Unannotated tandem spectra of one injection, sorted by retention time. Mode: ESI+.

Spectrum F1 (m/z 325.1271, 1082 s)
142.0553 [4]
143.0669 [4]
144.1440 [4]
150.1152 [6]
165.8746 [15]
176.9016 [19]
176.9520 [4]
184.8998 [22]
200.1403 [12]
201.0050 [5]
202.9111 [100]
227.8664 [25]
227.9553 [5]
230.0169 [10]
245.9482 [4]
247.8794 [5]
262.8680 [12]
320.7373 [4]

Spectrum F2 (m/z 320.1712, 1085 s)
100.0461 [100]
112.9845 [10]
125.0596 [26]
128.8725 [12]
135.0030 [4]
140.9507 [4]
142.9426 [15]
163.1066 [17]
165.0805 [4]
169.8970 [12]
202.9075 [80]
203.0224 [7]
203.0773 [4]
238.9999 [4]
245.0736 [4]
250.0848 [20]
256.8216 [9]
314.9714 [4]

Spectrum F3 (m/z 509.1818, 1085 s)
175.0959 [4]
201.1100 [4]
217.0992 [6]
219.0885 [4]
225.0749 [5]
232.0717 [7]
254.0735 [11]
269.1260 [3]
282.1049 [7]
283.1181 [100]
284.1272 [18]
285.1225 [5]
299.1172 [19]
311.1512 [21]
312.1526 [7]
360.1185 [3]
393.0649 [4]
393.1325 [12]

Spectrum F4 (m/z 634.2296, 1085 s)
190.0892 [23]
227.0910 [26]
270.1659 [20]
283.1183 [100]
311.1516 [99]
331.0878 [45]
341.1533 [25]
348.0887 [23]
377.1343 [64]
378.1368 [24]
428.6716 [21]
445.1720 [38]
491.1819 [51]
499.2148 [27]
537.1932 [39]
581.1909 [46]
598.1959 [39]
600.2001 [56]

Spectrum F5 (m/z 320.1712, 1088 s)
100.0463 [100]
100.1231 [22]
102.0507 [11]
122.9827 [16]
125.0567 [36]
130.9498 [39]
130.9803 [20]
145.0843 [20]
149.0907 [37]
154.8230 [7]
155.0854 [27]
155.8916 [12]
162.9651 [40]
175.1668 [7]
189.0564 [33]
202.9072 [32]
214.1413 [7]
292.1645 [34]

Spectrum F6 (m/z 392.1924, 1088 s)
100.0464 [100]
100.0937 [11]
111.1386 [5]
151.0505 [27]
151.1199 [8]
156.9678 [44]
160.8714 [6]
173.0394 [80]
173.1965 [6]
198.8837 [13]
257.9090 [42]
258.8399 [9]
266.2122 [5]
279.8225 [5]
294.8374 [22]
294.8842 [7]
307.2673 [5]
340.8590 [67]

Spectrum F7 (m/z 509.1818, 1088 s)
114.0885 [6]
133.0790 [6]
226.0577 [7]
255.1297 [21]
256.1275 [13]
282.1160 [10]
283.1228 [100]
284.1230 [19]
285.1237 [5]
294.1501 [10]
295.1189 [5]
299.1114 [17]
301.0201 [7]
306.1331 [8]
311.1513 [45]
312.1556 [6]
332.8247 [13]
349.1046 [6]

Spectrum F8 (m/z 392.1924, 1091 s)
100.0490 [100]
107.9644 [6]
111.0417 [31]
116.0585 [20]
136.1756 [7]
138.0605 [6]
142.1787 [9]
163.8838 [6]
171.1273 [35]
171.1696 [8]
211.0246 [19]
211.2693 [7]
245.9886 [6]
276.8806 [18]
290.8576 [24]
298.3492 [8]
306.7647 [8]
320.0957 [11]

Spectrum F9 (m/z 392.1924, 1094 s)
100.0454 [46]
101.0516 [100]
106.9914 [14]
107.0832 [45]
119.0650 [21]
150.0448 [14]
157.0598 [8]
171.0671 [10]
183.0587 [13]
183.0870 [10]
209.8394 [14]
230.8769 [21]
232.8573 [21]
232.8907 [10]
239.0910 [19]
259.0929 [39]
312.0641 [11]
314.2626 [17]

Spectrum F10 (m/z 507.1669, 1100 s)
136.0489 [12]
199.0747 [6]
253.0632 [9]
255.1245 [17]
269.0946 [12]
278.1255 [8]
283.1189 [100]
284.1220 [48]
284.1751 [10]
311.1504 [22]
311.2009 [5]
312.1491 [17]
313.1534 [5]
365.0941 [10]
366.0968 [9]
392.1451 [13]
393.1248 [13]
394.1307 [5]

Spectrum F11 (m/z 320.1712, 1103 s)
100.0495 [23]
101.0500 [62]
105.8976 [7]
117.8401 [6]
118.9278 [9]
119.0722 [28]
125.0683 [9]
132.0633 [29]
145.0810 [15]
151.0734 [16]
155.9655 [14]
156.0182 [12]
160.9541 [100]
184.8989 [22]
202.9117 [56]
222.0874 [14]
222.1554 [8]
269.8204 [6]

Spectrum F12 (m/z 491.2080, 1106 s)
100.0963 [21]
282.1150 [6]
283.1194 [47]
284.1252 [17]
285.1220 [4]
297.1346 [7]
299.1136 [6]
311.1497 [36]
312.1582 [100]
313.1590 [27]
325.1667 [6]
326.1745 [8]
331.0820 [4]
365.0937 [4]
377.1262 [23]
404.1389 [60]
405.1392 [16]
406.1362 [9]

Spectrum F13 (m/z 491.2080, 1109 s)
100.0949 [21]
256.0937 [6]
282.1059 [4]
283.1184 [44]
284.1255 [21]
297.1370 [4]
299.1119 [5]
311.1510 [33]
312.1574 [100]
313.1594 [19]
325.1687 [7]
326.1748 [6]
331.0894 [6]
377.1255 [22]
378.1293 [6]
404.1389 [54]
405.1367 [13]
406.1358 [5]

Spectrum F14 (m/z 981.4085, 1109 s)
404.1389 [6]
491.2083 [100]
492.2073 [25]
493.2054 [10]

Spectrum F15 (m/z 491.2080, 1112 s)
100.0958 [20]
282.1119 [5]
283.1176 [52]
284.1255 [18]
285.1334 [5]
297.1360 [7]
299.1168 [6]
311.1515 [35]
312.1584 [100]
313.1613 [30]
325.1626 [5]
326.1718 [6]
331.0869 [7]
377.1255 [21]
378.1325 [7]
404.1392 [56]
405.1452 [15]
406.1375 [5]

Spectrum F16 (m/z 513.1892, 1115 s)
117.0552 [14]
136.0562 [12]
137.0755 [8]
241.0644 [4]
265.1216 [4]
319.1214 [66]
320.1163 [13]
334.1411 [100]
335.1495 [34]
336.1431 [7]
338.8754 [5]
348.1546 [8]
349.1591 [5]
382.0983 [13]
383.1074 [6]
392.1685 [19]
393.1701 [14]
427.1327 [5]

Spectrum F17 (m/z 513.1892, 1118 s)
117.0591 [4]
123.0524 [13]
161.0778 [6]
319.1171 [35]
320.1212 [12]
333.1300 [7]
334.1390 [100]
335.1451 [18]
336.1531 [5]
348.1533 [11]
349.1536 [10]
353.0265 [5]
360.1517 [4]
383.1125 [5]
385.0803 [7]
392.1685 [12]
415.0977 [4]
443.1411 [4]

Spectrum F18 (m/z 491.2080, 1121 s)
100.0950 [22]
254.0836 [4]
282.1117 [10]
283.1206 [52]
284.1249 [17]
285.1300 [4]
297.1346 [11]
299.1161 [6]
311.1500 [50]
312.1585 [100]
313.1619 [22]
325.1690 [5]
326.1708 [10]
331.0845 [6]
377.1284 [19]
378.1317 [7]
404.1392 [55]
405.1407 [15]

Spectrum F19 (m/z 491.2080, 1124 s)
100.0962 [22]
254.0795 [4]
282.1122 [4]
283.1194 [44]
284.1253 [17]
285.1307 [4]
297.1364 [7]
311.1515 [34]
312.1581 [100]
313.1611 [20]
325.1656 [4]
326.1723 [9]
331.0891 [5]
365.0908 [4]
377.1264 [21]
404.1392 [45]
405.1410 [13]
406.1407 [4]

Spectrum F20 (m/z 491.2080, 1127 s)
100.0949 [18]
256.0978 [5]
282.1137 [8]
283.1201 [44]
284.1264 [17]
297.1363 [8]
311.1492 [38]
312.1575 [100]
313.1606 [23]
325.1655 [5]
326.1738 [8]
331.0845 [6]
365.0900 [5]
377.1288 [16]
378.1293 [7]
404.1400 [46]
405.1412 [17]
406.1385 [6]

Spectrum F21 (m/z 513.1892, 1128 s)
123.0544 [10]
124.0469 [5]
141.0565 [5]
141.1032 [7]
171.1101 [6]
290.0719 [6]
304.0908 [7]
319.1161 [57]
320.1138 [13]
334.1387 [100]
335.1444 [30]
336.1539 [8]
382.1009 [6]
392.1719 [20]
393.1701 [4]
399.1059 [5]
426.1231 [6]
434.1892 [6]

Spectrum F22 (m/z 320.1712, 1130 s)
100.0484 [100]
124.9623 [24]
125.0818 [19]
128.9398 [88]
136.9284 [42]
143.0876 [49]
150.9126 [49]
150.9577 [11]
159.0289 [7]
171.0694 [47]
178.8823 [9]
180.9470 [36]
184.8982 [40]
186.9701 [7]
196.9453 [25]
202.9135 [47]
204.7886 [6]
269.7592 [8]

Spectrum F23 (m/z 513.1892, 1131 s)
100.0484 [20]
123.0526 [41]
286.8356 [16]
318.1045 [13]
319.1144 [100]
320.1207 [21]
333.1305 [11]
334.1414 [99]
335.1497 [69]
336.1529 [18]
348.1519 [36]
362.1788 [9]
383.1264 [16]
386.8972 [10]
392.1794 [21]
393.1551 [15]
426.1159 [14]
467.1683 [10]

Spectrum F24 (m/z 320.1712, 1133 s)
100.0495 [100]
101.9810 [5]
103.8470 [5]
123.0722 [5]
125.0676 [10]
140.9521 [37]
145.8258 [4]
148.8288 [29]
151.0138 [29]
162.8357 [12]
164.8378 [4]
167.0652 [9]
202.9087 [43]
220.9191 [4]
280.8833 [6]
289.1085 [7]
312.8598 [4]

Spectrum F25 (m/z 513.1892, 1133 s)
100.0495 [8]
109.1020 [14]
140.0970 [5]
285.0173 [4]
319.1238 [13]
333.1267 [12]
334.1361 [100]
335.1414 [25]
336.1402 [4]
346.0457 [6]
346.1270 [4]
348.1599 [11]
360.8499 [5]
388.1916 [5]
392.1747 [12]
393.1753 [5]
399.1047 [5]
414.1299 [4]

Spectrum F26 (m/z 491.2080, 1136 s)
100.0955 [15]
256.0984 [7]
267.1212 [4]
282.1019 [6]
283.1196 [28]
284.1260 [24]
295.1297 [4]
297.1324 [6]
299.1124 [4]
311.1519 [34]
312.1576 [100]
313.1608 [22]
325.1703 [6]
327.1667 [4]
365.0941 [5]
377.1276 [20]
404.1371 [39]
405.1472 [7]

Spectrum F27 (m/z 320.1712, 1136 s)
100.0486 [100]
101.0547 [16]
125.0577 [23]
136.8977 [11]
136.9297 [9]
144.9564 [10]
146.9311 [28]
152.8987 [12]
153.0415 [6]
159.8954 [10]
162.0596 [31]
169.0764 [3]
172.9501 [4]
181.0569 [4]
187.0139 [4]
202.9016 [29]
265.7641 [4]
266.3100 [10]

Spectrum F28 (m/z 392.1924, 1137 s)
100.0484 [71]
101.0692 [45]
102.0519 [99]
110.9733 [68]
111.0425 [68]
119.0605 [28]
152.8988 [75]
179.0721 [72]
183.9414 [31]
186.0727 [100]
188.9649 [29]
197.0781 [38]
204.0562 [58]
210.0678 [33]
215.8607 [95]
220.9190 [29]
258.8045 [86]
374.9634 [31]

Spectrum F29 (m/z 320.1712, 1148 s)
100.0473 [100]
109.9694 [57]
112.9433 [5]
113.9388 [21]
123.0602 [17]
124.9591 [6]
135.0814 [23]
141.8439 [6]
146.9821 [19]
152.8989 [10]
186.9046 [22]
188.1140 [43]
200.9234 [10]
207.8238 [7]
207.8716 [6]
221.8505 [9]
258.7834 [6]

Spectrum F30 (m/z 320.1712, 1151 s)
100.0462 [100]
101.1228 [11]
103.0255 [63]
123.9530 [55]
144.9141 [22]
153.0426 [26]
158.9452 [82]
171.9755 [10]
173.9124 [12]
176.9899 [8]
182.9413 [36]
184.9119 [11]
198.9402 [8]
202.8980 [26]
217.0864 [15]
220.9195 [17]
241.9738 [15]
318.0368 [9]

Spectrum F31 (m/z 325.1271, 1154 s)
117.0665 [24]
128.9656 [50]
135.8983 [100]
135.9250 [48]
138.8751 [34]
140.9002 [54]
159.0796 [35]
172.1268 [16]
176.8847 [39]
196.8797 [32]
197.0795 [16]
202.9053 [26]
204.9396 [24]
220.9370 [37]
221.1265 [12]
221.9503 [64]
241.0130 [14]
288.7405 [14]

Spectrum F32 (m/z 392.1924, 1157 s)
100.0471 [100]
102.9213 [15]
121.0328 [30]
121.0990 [30]
129.0694 [23]
155.0513 [15]
158.9316 [16]
174.9499 [21]
178.0485 [15]
191.0282 [26]
203.8953 [14]
210.0669 [27]
216.2754 [20]
239.0028 [38]
258.9387 [39]
285.7813 [12]
332.1898 [27]
385.9886 [23]

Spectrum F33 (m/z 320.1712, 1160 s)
100.0469 [100]
100.1010 [4]
104.1023 [4]
120.9501 [9]
123.0724 [8]
136.9178 [20]
136.9570 [6]
142.9628 [20]
143.0977 [4]
184.8854 [11]
188.9127 [3]
193.0688 [24]
202.9008 [19]
215.8616 [23]
220.9181 [30]
220.9621 [7]
251.7504 [16]
262.8790 [5]

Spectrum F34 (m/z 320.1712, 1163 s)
100.0492 [100]
101.0533 [19]
101.0808 [7]
105.0676 [8]
129.8703 [17]
140.9601 [13]
156.9571 [27]
157.1179 [3]
174.8571 [4]
200.1108 [16]
202.0933 [14]
237.0957 [26]
241.1019 [3]
244.8982 [8]
258.8386 [7]
262.8743 [4]
299.9015 [3]
308.1359 [3]

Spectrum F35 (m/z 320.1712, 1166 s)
100.0454 [100]
101.0602 [32]
110.9758 [27]
112.0756 [12]
118.9083 [24]
131.0441 [10]
131.0664 [6]
138.9770 [7]
144.9835 [13]
158.9057 [10]
158.9300 [8]
180.9167 [33]
181.0106 [6]
181.0674 [7]
184.8076 [14]
198.9453 [8]
202.9049 [9]
257.8176 [24]

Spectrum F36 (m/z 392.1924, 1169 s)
100.0485 [100]
122.0518 [17]
136.0578 [43]
150.9537 [15]
165.0205 [13]
173.0905 [45]
190.9267 [41]
212.9880 [19]
223.1416 [15]
229.2190 [13]
259.1146 [65]
274.7994 [12]
275.0084 [25]
278.8434 [32]
292.8405 [12]
314.8354 [44]
352.9416 [18]
353.9012 [15]

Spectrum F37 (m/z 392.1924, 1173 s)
100.0476 [100]
128.9839 [2]
136.0627 [26]
180.8606 [6]
183.0843 [2]
200.1128 [3]
211.0874 [16]
214.0018 [11]
231.0955 [5]
232.8656 [12]
237.0661 [7]
240.8794 [8]
282.9899 [17]
283.0760 [2]
302.0770 [8]
335.1965 [2]
347.0080 [3]
363.0898 [3]

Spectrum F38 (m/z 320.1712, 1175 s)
100.0478 [100]
100.1013 [7]
107.0844 [11]
112.1149 [12]
126.0586 [17]
126.1201 [4]
147.0738 [15]
154.8833 [8]
172.1868 [4]
172.8111 [3]
184.9044 [5]
198.9165 [5]
200.9388 [4]
202.9023 [8]
215.8682 [7]
216.8625 [15]
220.9152 [6]
227.8321 [3]

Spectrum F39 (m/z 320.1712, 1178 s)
100.0460 [47]
101.0625 [51]
109.0271 [30]
109.0672 [29]
113.9677 [20]
146.9919 [30]
156.9029 [5]
161.0591 [9]
172.0684 [32]
175.0029 [20]
180.9194 [11]
184.9153 [7]
186.9098 [17]
196.8751 [23]
202.9124 [100]
205.1349 [12]
212.8870 [14]
299.1238 [6]

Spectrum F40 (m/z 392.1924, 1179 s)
100.0463 [100]
101.0456 [13]
136.0590 [17]
136.1796 [16]
176.9368 [5]
179.1165 [11]
179.1591 [7]
185.1220 [6]
189.8123 [5]
194.2171 [8]
215.0788 [13]
217.8314 [12]
220.9422 [6]
249.9190 [5]
289.7968 [23]
302.8389 [22]
327.7159 [6]
330.2413 [5]

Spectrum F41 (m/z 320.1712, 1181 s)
100.0448 [93]
100.0903 [15]
100.1251 [18]
137.0073 [30]
139.0455 [39]
146.9062 [14]
157.9286 [43]
168.1038 [26]
168.1321 [14]
179.0779 [80]
184.8952 [23]
184.9209 [15]
199.0733 [27]
202.9005 [100]
202.9979 [9]
269.7169 [7]
290.9333 [8]
306.9370 [8]

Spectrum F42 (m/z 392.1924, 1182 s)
100.0469 [100]
101.1015 [8]
119.0348 [38]
126.9311 [23]
126.9489 [21]
136.0491 [34]
140.9157 [35]
153.0540 [45]
172.9426 [10]
228.8691 [22]
268.9285 [7]
274.8176 [13]
280.1536 [55]
280.2343 [7]
287.8373 [41]
294.8483 [17]
301.8697 [10]
302.2635 [11]

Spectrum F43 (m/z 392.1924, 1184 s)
100.0472 [100]
107.0817 [5]
121.0675 [24]
144.9285 [4]
154.8228 [4]
167.1136 [22]
196.9670 [5]
215.8611 [9]
234.8895 [49]
245.7731 [4]
260.8829 [12]
262.9208 [21]
268.2714 [5]
297.9785 [5]
320.8850 [18]
335.0050 [4]
365.4394 [5]
378.1336 [4]

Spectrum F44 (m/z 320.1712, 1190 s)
100.0468 [100]
100.9684 [17]
101.0579 [12]
111.0895 [5]
113.0641 [13]
113.1043 [5]
118.9275 [4]
124.9645 [6]
130.8684 [9]
147.9351 [3]
149.0650 [7]
155.0241 [15]
181.0955 [3]
202.9021 [20]
218.1051 [5]
218.9343 [7]
240.8536 [13]
244.8818 [14]

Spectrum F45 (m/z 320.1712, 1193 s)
100.0464 [100]
100.1032 [17]
100.1284 [13]
145.0217 [16]
151.0713 [8]
154.8785 [39]
155.1862 [6]
155.9788 [6]
164.9178 [13]
171.0820 [6]
198.9249 [24]
202.9070 [51]
205.1814 [8]
213.9813 [8]
233.1195 [20]

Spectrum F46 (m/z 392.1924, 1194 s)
100.0479 [100]
109.0646 [14]
117.0681 [23]
123.1357 [11]
127.0441 [88]
150.0683 [13]
159.0650 [12]
173.1008 [47]
192.0982 [14]
202.8993 [26]
212.9677 [14]
216.8813 [29]
216.9399 [8]
228.8620 [9]
232.8641 [8]
299.1004 [57]
299.2291 [9]
319.1132 [12]

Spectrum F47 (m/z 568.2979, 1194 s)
100.0551 [41]
107.0831 [10]
113.0590 [20]
120.0823 [71]
128.8736 [7]
145.0916 [49]
150.1929 [8]
170.0825 [7]
319.0848 [100]
334.1296 [13]
382.2407 [15]
382.2863 [9]
385.1476 [29]
396.1035 [25]
400.7116 [9]
439.2856 [16]
452.2657 [16]
497.2004 [8]

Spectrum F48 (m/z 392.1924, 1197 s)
100.0466 [100]
100.0753 [24]
109.0626 [14]
117.0611 [58]
134.9097 [46]
136.0638 [44]
141.9021 [48]
141.9756 [9]
159.0414 [30]
159.8725 [29]
174.0515 [11]
178.9314 [13]
213.0871 [8]
218.8708 [9]
246.1031 [17]
294.8559 [42]
326.7850 [8]
335.1914 [7]

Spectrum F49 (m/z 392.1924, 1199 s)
100.0469 [100]
100.0998 [9]
123.0782 [19]
136.0563 [61]
174.8881 [13]
174.9698 [6]
192.8743 [15]
199.0915 [21]
199.1349 [4]
202.9106 [22]
222.0199 [4]
249.8711 [19]
249.9097 [6]
255.0682 [6]
276.8497 [26]
283.0696 [7]
284.8220 [4]
375.9976 [4]

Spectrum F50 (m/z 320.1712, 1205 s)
100.0493 [100]
100.1227 [5]
100.9936 [7]
118.0829 [19]
124.0982 [28]
125.0602 [55]
126.1649 [4]
135.0531 [20]
135.0887 [11]
135.1096 [7]
140.9081 [32]
143.0304 [17]
147.0095 [33]
159.9090 [11]
197.8522 [12]
202.9030 [18]
279.1716 [4]
308.6816 [4]

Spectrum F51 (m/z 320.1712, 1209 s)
100.0437 [100]
109.0804 [30]
121.1075 [8]
122.9490 [13]
126.0663 [16]
130.8569 [6]
137.0728 [9]
140.9518 [18]
141.0272 [7]
149.9001 [14]
157.8223 [12]
164.9943 [13]
178.8203 [9]
180.9236 [16]
187.0671 [11]
202.8996 [41]
246.8761 [18]
253.0438 [29]

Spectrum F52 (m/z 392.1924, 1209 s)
100.0475 [100]
111.0486 [10]
136.0573 [10]
165.0443 [15]
166.0942 [15]
198.1173 [17]
204.0751 [7]
227.2291 [7]
239.0898 [12]
240.0998 [14]
252.8698 [10]
254.0825 [11]
254.8376 [6]
255.0825 [17]
255.1339 [9]
257.1024 [5]
260.9018 [10]
299.1157 [8]

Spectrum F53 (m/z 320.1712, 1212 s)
100.0438 [100]
100.9188 [7]
101.0528 [46]
105.0329 [15]
120.9519 [8]
124.9349 [31]
125.0563 [29]
130.9106 [34]
132.9648 [27]
134.9020 [7]
145.0123 [28]
164.9276 [5]
168.9697 [26]
202.9091 [14]
207.8710 [5]
234.7973 [5]
278.1255 [12]
304.1660 [9]

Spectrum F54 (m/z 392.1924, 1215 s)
101.0446 [43]
105.0563 [31]
136.0576 [31]
148.0609 [30]
166.1016 [56]
174.0100 [24]
226.0855 [33]
237.0673 [21]
238.1009 [33]
254.0839 [52]
255.0738 [36]
255.1277 [100]
256.0899 [30]
281.0945 [26]
283.1187 [82]
299.1082 [87]
300.1166 [47]
365.1167 [24]

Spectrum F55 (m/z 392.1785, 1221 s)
100.0436 [30]
123.0483 [40]
131.0610 [23]
136.0472 [56]
166.0963 [65]
185.0764 [26]
212.0703 [24]
226.0811 [27]
227.1009 [22]
241.0875 [29]
254.0834 [72]
255.1166 [70]
256.1017 [61]
269.1049 [50]
283.1223 [100]
284.1228 [77]
299.1137 [94]
300.1162 [29]

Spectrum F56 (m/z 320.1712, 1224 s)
100.0475 [83]
101.0178 [8]
118.0856 [25]
123.8884 [41]
124.0220 [9]
142.0967 [8]
143.0349 [32]
143.8772 [6]
167.0925 [17]
172.8842 [8]
172.9432 [20]
173.9890 [9]
195.9272 [10]
198.9325 [10]
202.9054 [100]
202.9496 [18]
202.9938 [10]
203.0240 [7]

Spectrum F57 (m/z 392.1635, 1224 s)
136.0502 [38]
166.0989 [20]
213.0775 [22]
214.0844 [20]
223.0750 [18]
227.0970 [23]
241.0678 [43]
254.0754 [30]
255.1177 [29]
256.0988 [66]
267.0882 [16]
283.1189 [100]
284.1227 [56]
285.1371 [16]
299.1106 [97]
300.1171 [32]
335.0676 [28]
349.0818 [16]

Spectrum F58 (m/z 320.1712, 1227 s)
100.0470 [100]
120.9885 [19]
121.0235 [7]
124.9458 [10]
125.8502 [5]
126.0622 [16]
140.9595 [11]
145.1237 [6]
171.0423 [10]
175.1824 [5]
184.8933 [16]
193.8732 [30]
193.9498 [5]
194.8836 [10]
198.9233 [5]
202.9082 [84]
220.9181 [31]
224.8147 [9]

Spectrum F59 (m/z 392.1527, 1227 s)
136.0506 [60]
166.0966 [70]
199.1010 [12]
225.0768 [12]
226.0858 [18]
240.0954 [13]
241.0731 [23]
254.0837 [58]
255.1210 [100]
256.0999 [73]
269.1073 [30]
283.1189 [60]
284.1238 [67]
297.1384 [14]
299.1118 [63]
300.1197 [38]
335.0652 [21]
364.1028 [22]

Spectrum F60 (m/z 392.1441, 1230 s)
136.0515 [38]
148.0580 [17]
166.0955 [18]
212.0753 [19]
227.0892 [26]
241.0759 [13]
254.0822 [46]
255.1236 [94]
256.1025 [100]
257.0923 [15]
269.1036 [28]
283.1197 [90]
284.1293 [46]
297.1348 [18]
299.1146 [97]
300.1149 [28]
335.0700 [23]
364.1082 [13]

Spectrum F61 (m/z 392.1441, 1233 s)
136.0504 [27]
166.0967 [29]
212.0737 [15]
225.0765 [16]
226.0878 [14]
227.0888 [13]
241.0740 [14]
254.0776 [32]
255.1252 [55]
256.1007 [69]
257.1115 [14]
269.1047 [22]
283.1196 [60]
284.1257 [46]
285.1271 [13]
299.1134 [100]
300.1192 [16]
335.0631 [21]

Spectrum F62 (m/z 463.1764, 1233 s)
225.0762 [4]
227.0825 [7]
239.0548 [4]
254.0759 [8]
255.0808 [8]
282.1114 [3]
283.1202 [100]
284.1216 [21]
285.1338 [6]
299.1136 [5]
300.1225 [7]
303.7888 [5]
311.1470 [12]
312.1554 [5]
312.1901 [5]
313.1658 [7]
364.1141 [4]
365.0966 [6]

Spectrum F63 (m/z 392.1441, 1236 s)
136.0510 [49]
166.0978 [64]
225.0820 [15]
226.0883 [19]
227.0961 [15]
240.1001 [12]
241.0794 [17]
254.0794 [32]
255.1176 [64]
256.1008 [74]
257.0962 [19]
269.1057 [22]
283.1181 [65]
284.1233 [61]
299.1137 [100]
300.1162 [16]
335.0661 [46]
364.1110 [12]

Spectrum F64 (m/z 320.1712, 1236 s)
100.0477 [100]
101.0546 [9]
101.1392 [12]
120.1006 [22]
125.0672 [17]
126.0649 [8]
134.0962 [11]
140.9543 [19]
140.9910 [9]
163.1017 [11]
188.9134 [12]
200.9315 [7]
202.9183 [20]
202.9589 [11]
204.9129 [15]
215.8657 [40]
224.8869 [41]
304.0523 [12]

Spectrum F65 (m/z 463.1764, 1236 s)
164.0829 [7]
166.0874 [7]
213.0727 [8]
214.0862 [7]
226.0817 [9]
239.0751 [8]
253.0614 [9]
254.0974 [12]
255.1099 [11]
256.0847 [6]
269.1367 [9]
282.1164 [7]
283.1212 [100]
284.1190 [33]
299.1131 [17]
311.1525 [28]
312.1552 [11]
365.0940 [12]

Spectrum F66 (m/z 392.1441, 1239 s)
136.0503 [36]
137.0591 [15]
166.0972 [47]
213.0841 [16]
226.0854 [18]
227.0897 [20]
241.0859 [20]
254.0798 [36]
255.1180 [75]
256.0949 [82]
267.0879 [18]
269.0986 [23]
283.1196 [83]
284.1256 [59]
285.1252 [14]
299.1134 [100]
300.1153 [28]
335.0705 [26]

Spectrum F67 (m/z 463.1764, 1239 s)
195.0752 [5]
213.0750 [4]
227.0971 [6]
253.1055 [4]
254.0809 [7]
255.1179 [5]
256.1094 [7]
267.0864 [6]
282.1088 [7]
283.1211 [100]
284.1224 [21]
296.1295 [8]
299.1188 [11]
311.1469 [24]
312.1493 [4]
362.1292 [4]
365.0960 [8]
394.1382 [4]

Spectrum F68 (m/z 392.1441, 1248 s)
136.0517 [61]
166.0986 [24]
212.0675 [15]
226.0892 [25]
227.1013 [23]
241.0845 [14]
254.0817 [36]
255.1182 [86]
256.0971 [86]
257.1005 [12]
269.1061 [39]
283.1183 [70]
284.1244 [44]
297.1293 [13]
299.1158 [100]
300.1160 [24]
335.0670 [28]
364.1069 [16]

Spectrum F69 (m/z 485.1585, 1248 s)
123.0438 [47]
151.0334 [98]
151.0779 [36]
154.8941 [10]
190.9163 [11]
222.9634 [10]
269.0029 [13]
281.0956 [100]
289.2404 [26]
294.8865 [44]
305.0987 [16]
307.3783 [14]
311.0730 [32]
325.0993 [10]
329.1485 [28]
346.2194 [13]
355.1364 [19]
480.3747 [9]

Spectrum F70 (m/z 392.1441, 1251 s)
136.0506 [25]
148.0629 [31]
166.0969 [54]
225.0768 [17]
226.0830 [16]
227.0897 [17]
254.0789 [45]
255.1248 [94]
256.0965 [57]
257.1021 [16]
267.0968 [16]
269.1050 [29]
283.1221 [82]
284.1228 [82]
299.1150 [100]
300.1185 [48]
335.0665 [29]
364.1111 [14]

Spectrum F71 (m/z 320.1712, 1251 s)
100.0484 [100]
100.1137 [20]
101.0439 [8]
109.0623 [13]
109.0903 [24]
109.1079 [15]
120.0795 [11]
133.0646 [11]
138.9675 [25]
157.0082 [17]
167.0273 [12]
168.9041 [35]
195.8375 [41]
202.9158 [71]
216.8421 [8]
240.8457 [22]
270.2672 [10]
304.8726 [13]

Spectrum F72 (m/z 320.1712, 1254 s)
100.0461 [35]
101.0672 [12]
102.9591 [51]
105.0698 [29]
106.9469 [24]
111.0813 [6]
113.9631 [36]
125.0598 [29]
136.9192 [33]
147.1234 [8]
153.0547 [35]
155.0187 [7]
161.8909 [17]
178.1023 [8]
186.9232 [6]
202.9076 [100]
203.0224 [6]
300.8788 [5]

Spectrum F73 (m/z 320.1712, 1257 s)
100.0462 [100]
101.0613 [34]
117.0510 [7]
126.0655 [62]
127.0684 [38]
153.1180 [7]
162.9100 [14]
163.1008 [6]
172.9346 [27]
199.8292 [6]
202.9055 [17]
229.0675 [6]
230.1519 [25]
242.8598 [23]
248.7809 [22]
279.7841 [7]
293.1747 [8]
299.8675 [25]

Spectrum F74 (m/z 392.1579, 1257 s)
100.0435 [37]
118.0617 [18]
137.0600 [19]
148.0561 [22]
166.0930 [65]
178.0539 [15]
240.1232 [24]
241.0634 [18]
254.0839 [67]
255.1230 [52]
256.1091 [49]
266.0905 [22]
283.1201 [70]
284.1249 [59]
285.1304 [17]
299.1159 [100]
300.1103 [29]
335.0657 [16]

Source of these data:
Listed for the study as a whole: mouse, rat, dog, Homo sapiens
MS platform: 6530 QTOF
This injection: time: 4 hours; material: liver microsomes
Dataset: sildenafil 5 species in vitro 4 hours data.
Repository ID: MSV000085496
